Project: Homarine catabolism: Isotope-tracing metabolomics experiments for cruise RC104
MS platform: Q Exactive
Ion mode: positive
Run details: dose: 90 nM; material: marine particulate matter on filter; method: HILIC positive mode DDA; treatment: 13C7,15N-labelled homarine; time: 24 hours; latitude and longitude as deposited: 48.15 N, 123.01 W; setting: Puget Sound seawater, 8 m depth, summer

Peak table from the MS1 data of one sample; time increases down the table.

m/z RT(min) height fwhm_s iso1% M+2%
367.2110 2.07 1.1e4 25 - -
110.0967 2.07 1.0e4 19 - -
384.2741 2.07 9.2e3 10 - -
330.2428 2.09 2.2e4 20 - -
191.0913 2.09 1.3e4 7 - -
144.9274 2.09 1.3e4 23 - -
261.1208 2.09 1.1e4 17 - -
366.1756 2.12 2.1e4 22 - -
342.2382 2.12 1.8e4 17 - -
382.2068 2.12 1.6e4 19 - -
356.2428 2.12 1.3e4 13 - -
152.1281 2.14 3.6e4 20 - -
135.1016 2.14 2.5e4 23 - -
286.2010 2.14 1.9e4 22 - -
284.1853 2.14 1.5e4 26 - -
271.1175 2.14 1.5e4 12 - -
246.2062 2.14 1.4e4 19 - -
522.2167 2.14 1.3e4 9 - -
112.0620 2.14 1.1e4 10 - -
91.0422 2.14 1.0e4 14 - -
148.9934 2.14 1.0e4 9 - -
332.1853 2.14 9.9e3 10 - -
182.1387 2.14 8.6e3 10 - -
174.1124 2.16 8.1e4 16 - -
428.2641 2.16 4.7e4 47 28 -
302.1960 2.16 4.3e4 16 - -
160.1331 2.16 2.6e4 17 - -
107.0706 2.16 2.5e4 23 - -
284.2063 2.16 2.0e4 22 - -
346.2332 2.16 1.9e4 16 - -
405.1881 2.16 1.7e4 28 - -
151.0866 2.16 1.4e4 30 - -
520.3549 2.16 1.4e4 29 - -
140.1069 2.16 1.1e4 23 - -
229.1908 2.16 1.0e4 9 - -
409.2208 2.16 8.9e3 7 - -
536.1651 2.16 8.5e3 7 - -
240.1956 2.19 6.6e4 19 16 -
219.0568 2.19 5.4e4 13 - -
442.2583 2.19 5.1e4 19 29 -
